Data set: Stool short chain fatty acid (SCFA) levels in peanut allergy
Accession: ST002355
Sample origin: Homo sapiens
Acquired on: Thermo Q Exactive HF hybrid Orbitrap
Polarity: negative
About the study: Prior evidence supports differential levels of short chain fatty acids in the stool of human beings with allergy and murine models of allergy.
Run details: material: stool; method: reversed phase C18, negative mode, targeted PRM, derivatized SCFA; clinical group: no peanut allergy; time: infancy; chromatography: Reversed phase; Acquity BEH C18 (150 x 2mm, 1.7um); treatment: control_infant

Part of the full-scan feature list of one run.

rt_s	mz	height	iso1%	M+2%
499	290.903	6.3e3	-	-
499	296.148	6.0e3	-	-
499	168.919	5.8e3	-	-
499	210.949	5.5e3	-	-
499	174.915	8.9e3	-	-
499	235.863	5.6e3	-	-
499	222.906	5.6e3	-	-
499	323.057	2.1e4	-	-
499	228.096	5.1e3	-	-
500	297.117	1.5e4	-	-
500	180.930	7.5e3	-	-
500	325.094	5.7e3	-	-
500	267.887	5.4e3	-	-
500	193.926	4.9e3	-	-
500	437.849	6.3e3	-	-
500	351.901	5.4e3	-	-
500	273.924	4.9e3	-	-
500	243.160	4.9e3	-	-
501	317.892	7.2e3	-	-
501	314.115	6.4e3	-	-
501	279.955	8.7e3	-	-
501	280.094	6.5e3	-	-
501	468.897	6.0e3	-	-
501	391.045	5.4e3	-	-
501	322.893	5.0e3	-	-
501	369.138	4.8e3	-	-
502	294.885	6.7e3	-	-
502	214.107	6.7e3	-	-
502	222.906	5.3e3	-	-
502	237.897	7.2e3	-	-
502	327.164	5.0e3	-	-
502	235.860	7.5e3	-	-
502	215.129	5.2e3	-	-
502	297.901	1.2e4	-	-
502	210.040	6.4e3	-	-
502	277.907	5.4e3	-	-
502	392.870	5.3e3	-	-
503	341.107	1.2e4	-	-
503	292.909	1.1e4	-	-
503	261.059	9.5e3	-	-
503	207.066	8.7e3	-	-
503	183.027	4.9e3	-	-
503	243.956	5.6e3	-	-
503	237.924	5.1e3	-	-
504	227.129	5.8e3	-	-
504	162.912	5.5e3	-	-
504	363.870	6.7e3	-	-
504	417.925	5.3e3	-	-
505	174.996	1.2e4	-	-
505	185.081	1.2e4	-	-
505	179.034	5.2e3	-	-
505	184.895	5.1e3	-	-
505	257.139	1.2e4	-	-
505	259.909	6.3e3	-	-
505	365.889	5.8e3	-	-
505	390.902	5.0e3	-	-
505	430.929	5.7e3	-	-
506	359.134	4.8e3	-	-
506	259.155	1.1e4	-	-
506	425.126	8.0e3	-	-
506	287.906	7.1e3	-	-
506	385.976	1.3e4	-	-
506	199.921	9.6e3	-	-
506	190.888	7.3e3	-	-
506	368.166	5.1e3	-	-
506	350.859	5.0e3	-	-
507	174.914	1.3e4	-	-
507	174.001	8.0e3	-	-
507	309.870	7.4e3	-	-
507	264.909	5.9e3	-	-
507	235.861	9.3e3	-	-
507	215.926	5.3e3	-	-
507	409.131	4.8e3	-	-
508	292.871	6.0e3	-	-
508	433.871	1.3e4	-	-
508	320.886	5.2e3	-	-
508	325.112	9.0e3	-	-
508	210.983	5.6e3	-	-
509	238.047	9.0e3	-	-
509	170.832	7.5e3	-	-
509	321.943	5.7e3	-	-
509	241.892	2.2e4	-	-
509	384.885	4.8e3	-	-
509	217.865	2.1e4	-	-
509	324.882	8.1e3	-	-
509	254.906	6.7e3	-	-
510	411.146	1.7e4	-	-
510	241.882	1.5e4	-	-
510	353.143	1.1e4	-	-
510	180.929	8.1e3	-	-
510	362.903	4.8e3	-	-
510	248.900	1.1e4	-	-
510	290.903	6.1e3	-	-
510	243.160	5.4e3	-	-
510	345.155	9.8e3	-	-
510	166.926	7.1e3	-	-
510	345.171	5.9e3	-	-
510	209.833	1.2e4	-	-
510	339.909	8.7e3	-	-
510	171.831	6.8e3	-	-
510	377.867	5.0e3	-	-
511	163.897	2.0e4	-	-
511	345.902	6.1e3	-	-
511	314.924	4.8e3	-	-
511	265.911	1.5e4	-	-
511	265.890	1.5e4	-	-
511	327.164	5.0e3	-	-
511	444.100	7.3e3	-	-
511	461.107	6.2e3	-	-
511	462.880	5.5e3	-	-
511	273.135	4.8e3	-	-
512	271.119	5.9e3	-	-
512	196.894	4.9e3	-	-
512	361.872	1.9e4	-	-
512	255.033	5.6e3	-	-
512	173.118	4.9e3	-	-
512	345.864	6.6e3	-	-
512	204.956	5.2e3	-	-
513	169.833	1.6e4	-	-
513	190.947	8.5e3	-	-
513	197.923	2.0e4	-	-
513	171.831	6.6e3	-	-
513	179.980	5.0e3	-	-
513	385.880	4.9e3	-	-
514	250.145	1.2e4	-	-
514	369.861	6.5e3	-	-
514	225.915	6.5e3	-	-
514	204.966	5.2e3	-	-
514	153.932	5.1e3	-	-
514	179.034	5.0e3	-	-
514	252.997	2.0e4	-	-
514	255.124	1.3e4	-	-
514	233.947	9.2e3	-	-
514	261.892	8.1e3	-	-
514	417.925	5.9e3	-	-
514	266.910	5.8e3	-	-
515	369.906	8.1e3	-	-
515	259.119	4.9e3	-	-
515	331.155	7.5e3	-	-
515	171.831	6.4e3	-	-
515	355.195	4.9e3	-	-
515	392.870	4.8e3	-	-
515	165.894	7.9e3	-	-
516	385.939	5.8e3	-	-
516	181.937	6.6e3	-	-
516	193.926	5.1e3	-	-
517	456.128	1.4e4	-	-
517	168.835	5.3e3	-	-
517	297.117	1.5e4	-	-
517	263.889	5.1e3	-	-
517	213.113	7.5e3	-	-
517	365.889	6.4e3	-	-
517	234.934	5.5e3	-	-
517	174.996	1.2e4	-	-
517	235.990	9.0e3	-	-
517	321.904	8.7e3	-	-
517	181.016	7.4e3	-	-
517	171.831	6.4e3	-	-
517	488.829	6.1e3	-	-
518	209.935	9.5e3	-	-
518	402.899	5.0e3	-	-
518	488.100	1.1e4	-	-
518	299.096	8.0e3	-	-
518	228.096	5.7e3	-	-
518	171.831	5.3e3	-	-
518	385.880	5.1e3	-	-
519	234.158	6.0e3	-	-
519	167.836	1.9e4	-	-
519	210.937	5.7e3	-	-
520	271.155	5.9e3	-	-
520	310.862	5.7e3	-	-
520	387.876	5.5e3	-	-
520	371.117	5.1e3	-	-
521	265.851	1.3e4	-	-
521	447.222	1.2e4	-	-
521	325.862	9.8e3	-	-
521	436.086	8.4e3	-	-
521	469.981	6.7e3	-	-
521	468.897	5.9e3	-	-
521	259.909	5.8e3	-	-
521	179.902	5.7e3	-	-
521	230.766	5.4e3	-	-
521	227.129	5.3e3	-	-
521	441.078	1.2e4	-	-
521	359.171	5.0e3	-	-
521	353.143	1.1e4	-	-
521	347.073	1.0e4	-	-
521	341.056	4.9e3	-	-
522	174.996	1.3e4	-	-
522	409.067	1.2e4	-	-
522	247.074	7.4e3	-	-
522	450.102	5.3e3	-	-
522	392.870	5.1e3	-	-
522	167.107	1.2e4	-	-
522	356.831	5.9e3	-	-
522	160.892	5.4e3	-	-
522	376.152	5.3e3	-	-
523	235.990	9.0e3	-	-
523	318.875	8.7e3	-	-
523	297.897	7.5e3	-	-
523	241.132	6.1e3	-	-
523	201.076	5.2e3	-	-
523	388.879	6.0e3	-	-
524	242.875	8.1e3	-	-
524	298.887	9.4e3	-	-
524	358.861	6.0e3	-	-
524	397.130	5.2e3	-	-
524	283.101	5.1e3	-	-
524	414.157	5.3e3	-	-
524	190.904	6.0e3	-	-
524	160.841	4.8e3	-	-
525	409.131	5.9e3	-	-
525	168.835	5.6e3	-	-
525	424.819	5.4e3	-	-
525	253.904	5.1e3	-	-
525	153.932	4.8e3	-	-
525	411.855	5.6e3	-	-
525	385.133	5.0e3	-	-
526	198.093	1.8e4	-	-
526	181.016	7.5e3	-	-
526	207.051	5.9e3	-	-
526	202.918	4.8e3	-	-
526	232.932	9.9e3	-	-
526	295.882	6.7e3	-	-
526	316.887	5.6e3	-	-
526	365.889	7.0e3	-	-
526	222.906	5.0e3	-	-
527	341.161	5.6e3	-	-
527	488.100	1.9e4	23	-
527	356.162	5.5e3	-	-
527	361.202	5.8e3	-	-
528	468.897	5.4e3	-	-
528	269.056	5.3e3	-	-
528	280.088	4.9e3	-	-
528	424.912	4.8e3	-	-
528	162.019	1.1e4	-	-
528	425.162	9.3e3	-	-
528	356.111	9.2e3	-	-
528	373.151	8.8e3	-	-
528	392.870	6.1e3	-	-
528	183.027	5.9e3	-	-
528	269.140	5.5e3	-	-
528	352.912	5.0e3	-	-
529	213.015	1.9e4	-	-
529	263.889	5.0e3	-	-
529	236.068	4.8e3	-	-
529	366.875	5.3e3	-	-
529	360.858	5.2e3	-	-
529	351.901	5.1e3	-	-
529	424.819	4.8e3	-	-
529	174.997	1.1e4	-	-
529	181.016	6.8e3	-	-
529	171.831	5.9e3	-	-
529	214.107	6.8e3	-	-
530	386.862	5.6e3	-	-
530	273.923	5.4e3	-	-
530	259.909	4.8e3	-	-
530	403.878	1.1e4	-	-
530	388.891	7.2e3	-	-
530	328.895	5.8e3	-	-
530	312.935	5.1e3	-	-
530	185.042	4.8e3	-	-
531	198.922	1.1e4	-	-
531	365.771	1.6e4	-	-
531	389.892	5.8e3	-	-
531	233.966	8.3e3	-	-
531	239.123	7.0e3	-	-
531	201.076	4.8e3	-	-
531	361.776	1.9e4	-	-
531	494.784	9.4e3	-	-
531	271.155	7.2e3	-	-
531	492.786	6.7e3	-	-
531	373.905	6.4e3	-	-
532	238.047	2.4e4	-	-
532	312.048	1.1e4	-	-
532	334.030	8.3e3	-	-
532	208.036	7.3e3	-	-
532	416.229	7.0e3	-	-
532	311.096	4.8e3	-	-
532	455.096	1.6e4	-	-
532	328.131	8.9e3	-	-
532	267.039	5.8e3	-	-
533	401.085	1.4e4	-	-
533	483.088	9.3e3	-	-
533	199.939	6.6e3	-	-
533	345.171	6.5e3	-	-
533	369.861	5.4e3	-	-
533	345.902	5.2e3	-	-
533	255.033	5.2e3	-	-
533	174.996	1.2e4	-	-
533	159.981	8.9e3	-	-
533	227.129	8.1e3	-	-
533	181.016	7.3e3	-	-
533	193.932	6.5e3	-	-
533	273.135	6.2e3	-	-
534	299.149	1.4e4	-	-
534	341.179	1.4e4	-	-
534	472.159	1.1e4	-	-
534	235.991	9.2e3	-	-
534	242.874	7.6e3	-	-
534	180.923	5.5e3	-	-
534	290.903	4.8e3	-	-
534	425.126	9.6e3	-	-
534	265.031	6.9e3	-	-
534	325.112	4.9e3	-	-
534	349.109	5.4e3	-	-
534	201.932	5.0e3	-	-
534	187.873	4.9e3	-	-
535	257.139	1.4e4	-	-
535	387.876	4.9e3	-	-
535	174.914	1.2e4	-	-
535	181.086	5.4e3	-	-
535	267.909	8.8e3	-	-
535	299.160	4.9e3	-	-
536	309.857	7.3e3	-	-
536	159.893	6.6e3	-	-
536	201.076	5.2e3	-	-
536	447.144	5.1e3	-	-
536	417.925	5.5e3	-	-
536	267.887	4.9e3	-	-
537	432.865	6.0e3	-	-
537	209.833	1.0e4	-	-
537	355.195	8.1e3	-	-
537	381.136	1.4e4	-	-
537	230.766	1.2e4	-	-
537	257.819	9.4e3	-	-
537	153.932	5.2e3	-	-
538	165.894	7.2e3	-	-
538	315.144	7.0e3	-	-
538	482.015	5.7e3	-	-
538	377.218	5.7e3	-	-
538	168.919	4.9e3	-	-
538	290.042	1.6e4	-	-
538	248.031	7.3e3	-	-
538	390.902	5.4e3	-	-
538	262.047	2.4e4	-	-
538	480.067	1.2e4	-	-
538	418.051	9.5e3	-	-
538	482.975	9.4e3	-	-
538	466.051	7.0e3	-	-
538	443.096	5.6e3	-	-
538	402.899	5.1e3	-	-
538	224.913	5.1e3	-	-
538	401.122	2.6e4	24	-
538	457.122	2.3e4	-	-
538	162.030	1.6e4	-	-
538	385.880	5.2e3	-	-
538	180.923	5.2e3	-	-
538	360.858	5.1e3	-	-
538	179.980	4.9e3	-	-
539	467.067	2.4e4	-	-
539	313.112	1.4e4	-	-
539	480.057	1.0e4	-	-
539	310.068	5.6e3	-	-
539	235.994	5.1e3	-	-
539	255.822	8.9e3	-	-
539	359.171	6.1e3	-	-
539	181.937	5.3e3	-	-
539	366.875	5.3e3	-	-
539	257.176	4.9e3	-	-
539	187.061	4.9e3	-	-
539	344.162	4.9e3	-	-
539	398.887	7.8e3	-	-
539	424.819	5.0e3	-	-
540	159.102	1.5e4	-	-
540	234.761	1.1e4	-	-
540	371.117	1.1e4	-	-
540	316.906	8.3e3	-	-
540	171.831	6.4e3	-	-
540	328.895	5.9e3	-	-
540	180.812	5.9e3	-	-
540	351.901	5.6e3	-	-
540	237.897	5.5e3	-	-
540	232.764	1.4e4	-	-
540	305.098	1.0e4	-	-
540	239.129	7.3e3	-	-
540	437.849	5.8e3	-	-
540	327.058	5.2e3	-	-
540	315.833	5.0e3	-	-
540	297.117	9.3e3	-	-
540	173.118	8.7e3	-	-
540	259.909	5.3e3	-	-
540	184.895	4.9e3	-	-
540	354.131	1.4e4	-	-
540	185.006	6.5e3	-	-
541	301.918	1.5e4	-	-
541	322.105	1.4e4	-	-
541	439.141	6.8e3	-	-
541	187.873	5.5e3	-	-
541	425.126	6.8e3	-	-
541	154.014	6.5e3	-	-
541	259.155	7.1e3	-	-
541	166.926	5.6e3	-	-
541	273.171	5.1e3	-	-
541	369.174	4.9e3	-	-
542	319.068	1.9e4	-	-
542	174.996	1.2e4	-	-
542	181.015	7.3e3	-	-
542	345.902	5.2e3	-	-
543	214.107	5.1e3	-	-
